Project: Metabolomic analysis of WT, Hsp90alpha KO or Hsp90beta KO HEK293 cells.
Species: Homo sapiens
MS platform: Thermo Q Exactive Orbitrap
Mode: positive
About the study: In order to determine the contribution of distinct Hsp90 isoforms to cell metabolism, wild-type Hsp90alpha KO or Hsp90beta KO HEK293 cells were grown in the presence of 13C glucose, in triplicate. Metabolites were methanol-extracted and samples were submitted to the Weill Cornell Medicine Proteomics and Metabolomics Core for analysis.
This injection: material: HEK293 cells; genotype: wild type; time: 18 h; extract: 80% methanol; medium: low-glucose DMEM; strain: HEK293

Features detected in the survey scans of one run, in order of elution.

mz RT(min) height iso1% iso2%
504.978 12.96 3.8e4 - -
100.039 12.96 2.9e4 - -
159.076 12.96 2.7e4 - -
525.873 12.96 2.7e4 - -
330.073 12.98 2.1e5 - -
311.074 12.98 3.6e4 - -
158.922 12.98 3.2e4 - -
359.139 13.00 6.8e4 - -
438.855 13.00 4.4e4 - -
459.172 13.00 3.7e4 - -
362.144 13.00 3.1e4 - -
309.165 13.02 1.1e5 - -
360.140 13.02 5.7e4 - -
343.040 13.02 5.0e4 - -
395.123 13.02 2.9e4 - -
110.071 13.02 2.8e4 - -
171.005 13.04 9.9e4 - -
192.987 13.04 6.0e4 - -
346.124 13.04 3.9e4 - -
188.032 13.04 3.0e4 - -
303.047 13.07 1.5e5 - -
185.128 13.07 5.0e4 - -
535.003 13.09 1.1e5 - -
315.186 13.09 5.4e4 - -
551.967 13.09 3.5e4 - -
693.012 13.09 3.5e4 - -
589.044 13.09 2.7e4 - -
321.058 13.11 8.6e4 - -
152.057 13.11 5.8e4 - -
600.081 13.11 4.1e4 - -
532.996 13.11 3.9e4 - -
130.154 13.11 3.4e4 - -
283.019 13.11 3.2e4 - -
801.933 13.11 3.1e4 - -
364.065 13.13 2.7e5 15 20
369.082 13.13 1.6e5 21 -
595.064 13.13 5.6e4 - -
408.107 13.13 5.5e4 - -
727.925 13.13 3.1e4 - -
815.085 13.13 2.8e4 - -
